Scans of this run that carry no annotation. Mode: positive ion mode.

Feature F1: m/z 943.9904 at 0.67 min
<peaks>
943.9916,100
701.7090,50
107.9666,33
680.7581,32
639.0087,25
563.7790,17
389.8333,12
</peaks>

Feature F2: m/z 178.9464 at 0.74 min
<peaks>
101.0038,100
140.9104,38
108.9947,36
162.9732,30
142.9662,29
</peaks>

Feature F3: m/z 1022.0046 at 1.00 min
<peaks>
943.9811,100
351.8746,54
132.9555,45
756.7398,43
389.1775,37
555.7741,37
187.0481,36
945.0006,36
596.7654,32
608.6679,31
748.1249,31
675.7202,29
593.7936,28
820.5953,28
713.0263,24
196.0383,23
815.6882,22
875.6747,21
675.6478,20
766.6985,20
805.6356,20
741.7964,19
242.8808,5
</peaks>

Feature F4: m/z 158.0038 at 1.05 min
<peaks>
116.0089,100
133.9764,79
106.9619,60
97.9900,59
95.9695,49
116.9283,24
</peaks>

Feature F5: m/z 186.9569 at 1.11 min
<peaks>
98.9587,100
103.9513,35
116.9756,30
126.9682,30
132.9579,28
144.9652,27
120.9568,23
155.9467,19
</peaks>

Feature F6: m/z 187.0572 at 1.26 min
<peaks>
116.9647,100
107.0338,57
158.9633,36
</peaks>

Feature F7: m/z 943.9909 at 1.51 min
<peaks>
943.9895,100
235.0814,39
686.7535,39
874.4736,38
822.7288,30
782.9302,27
750.2330,25
392.8848,24
644.6407,20
351.0872,5
</peaks>

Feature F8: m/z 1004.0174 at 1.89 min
<peaks>
943.9817,100
786.6213,44
708.9188,29
944.9922,29
705.7957,21
944.9400,20
773.5969,11
</peaks>

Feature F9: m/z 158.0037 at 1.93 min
<peaks>
142.9852,100
145.4110,87
129.9955,74
106.9906,70
</peaks>

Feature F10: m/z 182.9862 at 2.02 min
<peaks>
98.9620,100
97.9646,55
146.9513,15
</peaks>

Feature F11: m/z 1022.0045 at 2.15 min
<peaks>
943.9949,100
944.9972,62
762.6808,50
892.8912,47
883.6260,46
154.0881,42
815.7053,40
945.7050,39
298.7376,38
861.1940,35
943.3502,35
553.7725,34
708.6857,27
943.9462,26
931.3280,25
766.7757,24
812.9734,24
942.9834,21
625.9949,16
</peaks>

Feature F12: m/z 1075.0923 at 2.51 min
<peaks>
157.0843,100
154.0977,60
821.3925,40
846.6530,40
453.7568,37
923.9131,36
573.8460,33
430.8543,29
629.7891,25
377.0811,21
1023.0002,21
1051.9224,18
</peaks>

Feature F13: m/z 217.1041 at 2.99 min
<peaks>
158.9233,100
168.9290,56
175.1023,53
136.9786,49
173.9427,49
175.1839,11
</peaks>

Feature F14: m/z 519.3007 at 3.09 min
<peaks>
271.1426,100
259.1244,21
320.9529,19
510.3396,19
207.1448,19
256.1214,19
257.1067,18
179.9714,17
208.1584,16
276.8760,13
273.1431,12
288.9266,9
272.1310,7
</peaks>

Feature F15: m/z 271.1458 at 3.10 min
<peaks>
256.1297,100
151.0863,47
173.0331,46
207.1398,44
149.9606,39
165.1069,35
239.1145,30
212.0759,29
230.9950,29
170.0251,11
</peaks>

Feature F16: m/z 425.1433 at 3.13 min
<peaks>
425.1441,100
209.0893,40
279.9837,36
264.9842,30
262.0667,30
192.0431,27
308.0031,26
301.8655,26
321.8654,24
364.3061,23
188.9992,22
282.8785,20
156.9697,20
276.9680,8
249.9379,7
238.9449,6
</peaks>

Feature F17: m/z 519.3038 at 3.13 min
<peaks>
271.1461,100
335.0376,24
373.2111,23
208.1636,22
256.1216,21
207.1469,21
361.8638,20
423.1843,20
107.9665,19
273.1391,19
288.9089,18
454.9279,18
193.0566,16
272.1520,14
438.8521,14
399.1581,13
479.2546,13
299.0298,11
272.0021,10
272.0875,5
</peaks>

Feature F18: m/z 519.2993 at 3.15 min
<peaks>
271.1452,100
273.1445,47
272.1438,38
248.9985,29
271.0417,26
175.9884,25
291.9553,23
123.0541,22
207.1542,21
208.1467,21
431.0041,21
186.0913,19
215.9513,19
377.6581,18
176.9296,17
281.9124,17
308.1155,16
498.0318,16
283.8338,14
272.7877,11
398.8647,11
256.1213,10
286.3340,9
408.4171,9
164.0219,8
318.2591,7
284.9380,7
275.1167,6
216.0157,6
247.7595,3
498.5694,3
</peaks>

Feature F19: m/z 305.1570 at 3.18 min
<peaks>
305.1545,100
260.9148,46
254.9472,34
203.0272,29
260.1984,28
208.9543,27
225.8783,27
287.2337,27
161.9079,25
259.9352,25
271.3234,8
</peaks>

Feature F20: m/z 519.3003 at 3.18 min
<peaks>
271.1473,100
207.1478,48
151.0814,39
272.1393,35
271.1956,22
259.8261,19
273.1473,19
137.0719,18
256.1147,16
202.9761,15
302.8210,15
408.8635,15
208.1581,14
247.0456,14
271.0547,14
390.7103,13
271.0874,12
274.0513,12
177.2076,12
357.8885,12
187.0536,11
426.8571,11
473.2180,11
425.1277,10
290.9663,10
273.7910,9
374.0194,9
271.7268,9
255.7964,8
284.9816,8
251.0849,7
280.9306,7
211.9919,5
</peaks>

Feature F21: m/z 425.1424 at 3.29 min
<peaks>
425.1432,100
293.1048,20
159.0363,16
235.0631,13
411.8187,13
405.2055,13
176.0702,13
238.8745,13
294.0971,13
158.9886,12
211.0366,12
213.9058,12
321.0807,12
284.7834,11
306.3675,11
328.0799,11
341.1163,11
288.0945,10
294.9349,10
171.0205,10
240.9893,10
327.1121,10
327.0883,10
184.0794,9
197.9574,9
289.1765,9
250.1680,8
272.1338,8
395.7740,8
310.0573,8
344.8428,8
371.8248,7
327.1003,7
309.0593,5
173.2217,4
217.1005,2
</peaks>

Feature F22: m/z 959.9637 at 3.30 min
<peaks>
425.1477,100
599.0821,38
427.4536,36
425.2098,33
426.1392,31
555.1190,29
287.1157,28
622.1120,28
784.1395,28
355.1790,27
426.2241,27
506.0674,27
442.0899,25
709.0143,25
463.0769,23
509.1031,23
541.1343,22
477.8707,22
748.0543,22
831.0046,22
435.7769,21
271.1366,20
389.9671,20
881.1667,20
513.0761,20
429.0929,19
858.3113,18
496.8197,15
818.9429,15
590.9116,14
477.0922,12
479.0897,12
440.2088,10
527.0964,9
904.0710,7
417.1226,4
</peaks>

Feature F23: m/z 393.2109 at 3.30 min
<peaks>
393.2068,100
316.1498,15
209.2133,14
148.9630,14
135.0058,12
246.1923,12
189.0733,11
199.9816,11
350.2078,11
264.0587,10
391.1865,9
209.9971,9
360.1399,6
297.7546,5
250.9651,5
149.0213,4
</peaks>

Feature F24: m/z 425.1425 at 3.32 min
<peaks>
425.1430,100
309.0653,15
170.9928,13
327.0774,13
140.9878,8
349.7238,8
136.9740,8
201.0069,8
243.0173,7
319.0654,7
310.0643,7
361.0508,7
188.0676,7
250.0295,7
261.0306,7
241.1191,6
185.0122,6
189.0186,6
157.0098,6
247.9662,6
293.0993,6
249.0392,6
328.0806,6
231.0223,6
307.3647,6
98.9749,5
169.0015,5
267.0621,5
212.1513,5
402.1066,5
230.8045,5
254.8550,5
255.1029,5
280.7672,5
202.0067,5
219.0184,5
</peaks>

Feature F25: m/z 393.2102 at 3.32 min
<peaks>
393.2109,100
96.0280,24
170.0536,24
187.8326,20
340.9124,17
293.0989,15
227.0884,14
149.0141,6
180.0032,6
</peaks>

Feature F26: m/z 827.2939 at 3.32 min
<peaks>
425.1431,100
426.1392,36
427.1481,26
328.0764,12
293.1111,10
350.1110,10
271.0547,10
243.1973,9
225.0415,8
332.9139,8
273.0243,8
688.0897,8
258.9799,8
615.0286,8
687.0668,8
304.0831,8
356.8238,8
390.8520,8
413.0637,8
261.0756,7
356.1211,7
630.0651,7
655.0010,7
428.2029,7
429.4641,7
345.7859,7
199.1128,6
425.0353,6
394.0496,6
211.0309,6
301.0469,6
428.1534,6
440.8856,6
731.1403,6
336.6502,6
319.0583,5
</peaks>

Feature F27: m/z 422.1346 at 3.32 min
<peaks>
271.1465,100
244.9292,67
98.9797,64
223.0158,63
270.1351,63
189.0049,60
112.1044,59
207.0340,59
293.1094,58
189.0378,56
272.1469,56
291.0479,56
310.0608,56
231.0132,53
288.1317,53
327.0712,52
309.0715,51
206.9596,49
112.9933,48
110.9701,47
170.9919,47
333.0919,47
420.1768,47
317.0670,45
249.0329,44
115.8975,42
273.1427,42
137.0020,37
293.2181,37
319.6594,33
</peaks>

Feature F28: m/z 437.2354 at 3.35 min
<peaks>
437.2390,100
392.7586,17
269.8926,17
271.1398,14
370.1571,14
96.9683,13
243.8992,13
202.9732,12
305.1320,12
174.8706,11
326.0426,10
164.0498,9
197.9742,7
</peaks>

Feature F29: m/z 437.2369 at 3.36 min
<peaks>
437.2361,100
310.8922,12
435.2000,12
180.0701,11
262.8443,11
240.9617,10
273.1035,9
307.2010,9
355.7872,9
129.0512,8
187.0946,8
351.2257,7
207.1545,7
400.0900,6
300.9816,5
422.1868,5
193.0239,3
</peaks>

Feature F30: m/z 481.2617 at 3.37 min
<peaks>
481.2627,100
371.7983,44
278.9196,42
211.0195,39
385.2810,38
197.1268,37
273.9988,37
162.9684,36
295.7082,31
297.9473,28
458.2034,28
401.2373,13
</peaks>

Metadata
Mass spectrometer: maXis
This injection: material: natural product library compound MLS001141389; method: Bruker maXis qTOF, positive ESI, C18 reversed phase LC-MS/MS; run type: standard
Title: NIH Natural Products Library
